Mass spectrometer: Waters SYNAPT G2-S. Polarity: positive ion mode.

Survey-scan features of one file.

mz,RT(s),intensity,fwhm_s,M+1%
432.279,1120,8.7e2,238,-
607.389,1120,8.7e2,169,-
223.066,1120,8.0e2,29,-
228.103,1120,7.6e2,66,-
523.600,1120,5.9e2,120,-
230.140,1120,5.8e2,98,-
803.653,1120,5.7e2,69,-
752.638,1120,5.4e2,86,-
723.501,1120,5.0e2,20,-
772.610,1120,4.6e2,49,-
149.045,1120,3.4e2,49,-
268.263,1124,3.1e3,267,-
608.385,1124,1.1e3,102,-
539.163,1124,9.8e2,230,-
459.280,1124,7.9e2,139,-
764.533,1124,7.3e2,71,-
431.092,1124,6.6e2,29,-
285.291,1124,5.3e2,94,-
207.148,1124,4.9e2,54,-
105.034,1124,4.9e2,29,-
526.429,1124,4.5e2,86,-
213.240,1124,4.3e2,32,-
457.269,1124,3.9e2,61,-
324.232,1124,3.9e2,49,-
782.725,1124,3.4e2,20,-
307.201,1127,1.1e3,267,-
311.205,1127,9.3e2,95,-
325.212,1127,9.0e2,148,-
212.201,1127,8.0e2,111,-
328.209,1127,7.7e2,54,-
318.281,1127,6.2e2,90,-
760.575,1127,6.0e2,20,-
475.003,1127,3.6e2,24,-
124.087,1132,1.3e3,209,-
327.078,1132,8.5e2,196,-
696.437,1132,7.2e2,250,-
640.589,1132,6.5e2,36,-
388.253,1132,5.9e2,295,-
672.525,1132,5.5e2,99,-
202.179,1132,5.5e2,49,-
270.315,1132,5.2e2,78,-
295.208,1132,5.1e2,83,-
482.403,1132,4.4e2,25,-
193.035,1132,4.1e2,15,-
167.154,1136,1.7e3,37,-
487.506,1136,1.4e3,311,-
564.357,1136,9.3e2,197,-
476.310,1136,7.5e2,41,-
193.170,1136,6.4e2,135,-
299.162,1136,5.9e2,127,-
167.118,1136,4.7e2,94,-
751.521,1136,4.7e2,25,-
389.251,1136,4.0e2,41,-
366.161,1136,3.8e2,25,-
787.606,1140,9.6e2,128,-
166.160,1140,8.8e2,99,-
427.388,1140,8.3e2,287,-
184.170,1140,8.1e2,78,-
277.192,1140,6.6e2,91,-
354.287,1140,6.6e2,29,-
813.623,1140,6.2e2,32,-
262.179,1140,4.9e2,184,-
774.594,1140,3.7e2,25,-
689.199,1144,1.5e3,99,-
723.511,1144,1.4e3,251,-
845.703,1144,7.1e2,49,-
796.734,1144,6.2e2,246,-
512.414,1144,6.2e2,94,-
842.672,1144,5.5e2,37,-
844.688,1144,4.8e2,54,-
149.060,1144,4.8e2,99,-
284.296,1144,4.6e2,41,-
546.398,1144,4.2e2,69,-
139.123,1149,1.5e3,122,-
114.894,1149,1.5e3,57,-
543.131,1149,5.8e2,86,-
250.181,1149,5.3e2,86,-
632.111,1149,5.0e2,20,-
110.071,1149,4.4e2,110,-
780.147,1152,1.8e3,95,-
170.166,1152,1.5e3,106,-
309.218,1152,1.3e3,132,-
283.175,1152,1.2e3,218,-
210.158,1152,1.1e3,237,-
843.669,1152,6.3e2,45,-
297.296,1152,4.7e2,61,-
681.492,1152,3.9e2,32,-
365.277,1152,3.9e2,36,-
496.416,1152,3.5e2,42,-
781.147,1156,1.5e3,152,-
283.046,1156,1.0e3,45,-
371.326,1156,9.5e2,115,-
322.713,1156,6.2e2,243,-
614.483,1156,5.9e2,61,-
185.165,1156,5.4e2,86,-
435.366,1156,4.3e2,66,-
703.418,1156,4.2e2,32,-
305.187,1161,5.7e2,54,-
445.084,1161,5.0e2,25,-
311.269,1161,5.0e2,94,-
701.398,1161,4.9e2,29,-
503.304,1161,4.7e2,33,-
631.105,1161,4.6e2,37,-
733.550,1161,3.8e2,37,-
790.601,1161,3.3e2,45,-
363.311,1164,7.4e2,201,-
349.328,1164,6.7e2,238,-
533.339,1164,6.0e2,24,-
517.345,1164,5.2e2,78,-
170.129,1164,4.1e2,37,-
815.629,1164,3.3e2,25,-
429.239,1169,8.7e2,160,-
269.267,1169,8.0e2,106,-
608.379,1169,6.8e2,25,-
220.170,1169,6.4e2,135,-
740.462,1169,6.1e2,128,-
459.282,1169,6.1e2,197,-
221.138,1169,5.3e2,42,-
308.232,1169,4.4e2,57,-
456.603,1169,3.6e2,24,-
780.149,1173,1.7e3,94,-
309.213,1173,9.0e2,25,-
577.367,1173,7.3e2,147,-
354.283,1173,6.7e2,106,-
180.102,1173,4.1e2,37,-
552.508,1173,4.1e2,50,-
707.129,1178,1.5e3,152,-
250.191,1178,9.9e2,54,-
375.218,1178,8.8e2,32,-
631.111,1178,8.7e2,258,-
341.350,1178,7.4e2,34,-
750.528,1178,6.4e2,71,-
379.192,1178,5.7e2,49,-
293.186,1178,5.5e2,54,-
136.062,1178,5.2e2,258,-
794.719,1178,5.1e2,106,-
696.639,1178,4.5e2,29,-
391.339,1178,4.2e2,50,-
225.160,1178,3.5e2,49,-
665.458,1181,8.3e2,78,-
198.160,1181,5.7e2,57,-
270.217,1181,5.6e2,20,-
684.556,1181,4.6e2,49,-
328.204,1181,4.6e2,25,-
322.135,1181,4.4e2,41,-
208.133,1181,4.0e2,37,-
342.024,1181,3.9e2,25,-
214.155,1181,3.9e2,41,-
208.032,1181,3.5e2,34,-
407.334,1185,6.1e2,106,-
270.314,1185,5.7e2,103,-
760.579,1185,5.2e2,74,-
640.582,1185,4.6e2,54,-
830.659,1185,4.6e2,15,-
318.719,1190,8.3e2,82,-
632.117,1190,5.1e2,41,-
244.786,1190,5.0e2,69,-
693.172,1190,4.8e2,29,-
125.108,1193,9.0e2,267,-
399.255,1193,8.3e2,36,-
753.237,1193,8.0e2,197,-
207.185,1193,8.0e2,111,-
783.146,1193,6.6e2,78,-
803.643,1193,6.5e2,54,-
523.469,1193,6.4e2,233,-
210.153,1193,4.7e2,32,-
564.605,1193,3.3e2,49,-
780.160,1198,8.4e2,49,-
351.098,1198,5.7e2,94,-
784.489,1198,5.1e2,45,-
837.610,1198,4.3e2,17,-
441.297,1198,2.9e2,32,-
144.102,1201,6.6e2,53,-
457.272,1201,5.9e2,155,-
454.604,1201,5.6e2,233,-
188.129,1201,5.4e2,54,-
292.191,1201,5.3e2,110,-
431.082,1201,5.3e2,37,-
193.035,1201,4.8e2,98,-
685.432,1201,4.7e2,74,-
540.446,1201,4.7e2,49,-
495.599,1201,4.5e2,29,-
228.269,1201,3.6e2,29,-
335.340,1201,3.3e2,24,-
262.758,1206,8.9e2,130,-
708.124,1206,8.4e2,78,-
470.578,1206,6.8e2,157,-
468.581,1206,6.7e2,206,-
260.761,1206,5.8e2,135,-
520.138,1206,5.1e2,41,-
271.151,1206,5.0e2,118,-
224.166,1206,4.8e2,15,-
732.547,1206,4.7e2,115,-
193.170,1206,4.6e2,91,-
457.303,1206,4.6e2,53,-
814.628,1206,4.4e2,34,-
628.495,1206,4.2e2,32,-
848.764,1206,3.8e2,29,-
282.055,1210,1.1e3,42,-
701.415,1210,6.5e2,41,-
621.391,1210,6.3e2,103,-
343.017,1210,6.0e2,52,-
335.125,1210,5.0e2,120,-
603.531,1210,4.8e2,36,-
488.347,1210,4.2e2,78,-
103.076,1210,4.1e2,45,-
158.154,1210,4.0e2,42,-
845.710,1210,4.0e2,36,-
283.050,1213,9.2e2,29,-
129.103,1213,8.2e2,49,-
723.500,1213,6.3e2,32,-
401.266,1213,6.1e2,106,-
841.671,1213,5.1e2,57,-
556.439,1213,4.9e2,66,-
753.475,1213,4.8e2,37,-
679.443,1213,3.3e2,37,-
430.383,1218,8.9e2,37,-
336.690,1218,8.2e2,197,-
277.191,1218,6.5e2,188,-
338.688,1218,5.6e2,201,-
304.742,1218,5.3e2,127,-
393.208,1218,4.6e2,53,-
357.240,1218,4.5e2,45,-
655.384,1218,4.4e2,37,-
456.602,1218,3.7e2,29,-
286.310,1222,1.2e3,378,-
170.129,1222,9.3e2,44,-
815.645,1222,7.3e2,54,-
325.328,1222,6.0e2,66,-
837.594,1222,6.0e2,45,-
195.154,1222,5.4e2,41,-
665.420,1222,5.3e2,20,-
605.397,1222,4.8e2,41,-
181.158,1222,3.5e2,37,-
533.337,1227,7.3e2,62,-
816.651,1227,6.4e2,61,-
761.386,1227,6.2e2,82,-
844.674,1227,6.1e2,78,-
633.107,1227,5.3e2,74,-
233.165,1227,5.2e2,66,-
746.540,1227,3.2e2,32,-
664.446,1230,1.2e3,17,-
706.122,1230,8.0e2,25,-
246.784,1230,6.1e2,152,-
285.141,1230,6.1e2,42,-
239.149,1230,5.8e2,123,-
523.599,1230,5.6e2,49,-
693.440,1230,5.1e2,62,-
708.135,1230,4.8e2,37,-
805.417,1230,4.7e2,90,-
459.275,1230,4.5e2,45,-
309.188,1230,4.0e2,57,-
541.261,1235,1.2e3,115,-
213.847,1235,5.7e2,143,-
340.394,1235,5.6e2,79,-
759.568,1235,5.0e2,29,-
815.656,1235,5.0e2,52,-
431.392,1235,4.3e2,135,-
746.560,1235,4.3e2,49,-
185.166,1235,4.1e2,33,-
632.110,1235,3.9e2,41,-
780.139,1238,7.3e2,29,-
717.362,1238,6.9e2,122,-
294.202,1238,6.2e2,37,-
773.575,1238,5.9e2,33,-
527.249,1238,5.8e2,20,-
605.388,1238,5.7e2,32,-
413.265,1242,5.8e2,185,-
661.465,1242,3.9e2,41,-
728.584,1242,3.4e2,24,-
369.428,1247,6.0e2,131,-
813.625,1247,5.4e2,57,-
104.108,1250,2.4e3,74,-
487.502,1250,9.7e2,49,-
762.228,1250,9.6e2,33,-
334.693,1250,6.3e2,90,-
244.787,1250,6.0e2,42,-
399.359,1250,5.7e2,45,-
120.982,1250,4.2e2,57,-
837.593,1250,3.8e2,24,-
119.089,1250,3.6e2,45,-
154.123,1250,3.6e2,57,-
153.091,1250,3.3e2,32,-
144.928,1255,3.9e2,81,-
549.485,1255,3.9e2,69,-
750.566,1259,8.8e2,49,64
665.420,1259,6.1e2,110,-
452.606,1259,5.7e2,177,-
367.153,1259,4.9e2,123,-
810.748,1259,4.6e2,78,-
402.406,1259,3.4e2,32,-
570.598,1259,3.2e2,32,-
614.188,1264,8.3e2,32,-
517.347,1264,6.2e2,37,-
427.392,1264,5.6e2,25,-
175.145,1264,5.2e2,230,-
285.290,1264,4.0e2,33,-
815.633,1267,7.5e2,86,-
374.344,1267,7.5e2,44,-
607.393,1267,6.5e2,54,-
804.654,1267,6.2e2,86,-
617.435,1267,3.3e2,37,-
832.687,1271,6.9e2,20,-
308.219,1271,6.3e2,37,-
760.574,1271,4.8e2,42,-
389.195,1271,4.4e2,45,-
824.772,1271,4.3e2,49,-
753.478,1271,4.0e2,24,-
679.431,1271,3.6e2,41,-
541.256,1275,9.8e2,29,44
621.399,1275,7.8e2,81,-
818.662,1275,5.8e2,34,-
731.535,1275,5.5e2,42,-
786.587,1275,5.4e2,37,-
325.212,1275,5.0e2,20,-
811.605,1275,4.7e2,32,-
290.175,1275,4.1e2,29,-
500.155,1275,3.0e2,37,-
846.700,1279,1.0e3,25,-
413.267,1279,9.2e2,58,-
577.365,1279,8.6e2,53,-
512.415,1279,5.4e2,132,-
828.652,1279,5.1e2,32,-
803.638,1284,9.5e2,62,-
759.573,1284,7.1e2,42,-
789.635,1284,7.0e2,42,-
611.356,1284,6.5e2,102,-
693.460,1284,6.4e2,123,-
773.590,1284,5.7e2,57,-
266.195,1284,5.5e2,90,-
331.151,1284,4.7e2,66,-
335.341,1284,4.2e2,74,-
186.185,1284,3.8e2,86,-
252.171,1287,8.4e2,118,-
262.179,1287,6.4e2,42,-
679.438,1287,5.2e2,24,-
380.296,1287,5.2e2,41,-
673.348,1287,4.2e2,29,-
252.207,1287,4.0e2,45,-
837.608,1292,5.9e2,29,-
732.548,1292,5.0e2,25,-
848.767,1292,3.9e2,62,-
803.609,1292,3.1e2,29,-
827.654,1296,6.8e2,73,-
783.145,1296,6.6e2,83,-
790.633,1296,5.9e2,74,-
789.604,1296,4.8e2,29,-
256.263,1296,3.6e2,100,-
668.610,1299,8.2e2,106,-
311.203,1299,7.5e2,201,-
315.178,1299,6.2e2,98,-
761.383,1299,5.3e2,98,-
649.420,1299,5.2e2,41,-
271.151,1299,4.7e2,34,-
685.434,1299,4.5e2,73,-
790.591,1299,4.0e2,54,-
787.600,1304,9.9e2,44,-
393.209,1304,6.4e2,119,-
759.557,1304,6.0e2,16,-
837.600,1304,6.0e2,46,-
719.517,1304,4.8e2,53,-
400.983,1304,4.5e2,66,-
423.219,1304,4.1e2,57,-
461.195,1304,4.1e2,69,-
483.177,1308,8.4e2,192,-
527.244,1308,5.9e2,222,-
805.418,1308,5.8e2,58,-
166.134,1308,4.4e2,172,-
628.493,1308,3.7e2,37,-
845.684,1313,1.8e3,49,-
688.209,1313,9.9e2,46,-
708.127,1313,7.9e2,115,-
401.263,1313,7.4e2,54,-
561.374,1313,7.2e2,111,-
537.488,1313,4.8e2,46,-
812.597,1313,4.0e2,29,-
327.079,1313,3.7e2,54,-
120.983,1313,3.4e2,34,-
816.643,1316,9.4e2,86,-
629.308,1316,8.3e2,73,-
457.269,1316,7.2e2,37,-
844.690,1316,5.6e2,25,-
520.138,1316,4.5e2,46,-
847.699,1316,4.5e2,44,-
278.953,1316,4.3e2,25,-
782.144,1321,1.1e3,66,-
320.218,1321,1.1e3,86,-
371.064,1321,5.2e2,132,-
325.213,1321,5.1e2,41,-
153.092,1321,5.1e2,25,-
750.517,1321,4.6e2,49,-
213.847,1321,4.0e2,37,-
473.307,1321,3.5e2,46,-
411.182,1325,7.2e2,74,-
703.502,1325,7.1e2,44,-
523.600,1325,5.6e2,91,-
323.129,1325,4.2e2,58,-
270.217,1325,4.2e2,20,-
621.394,1328,7.9e2,78,-
717.365,1328,7.9e2,90,-
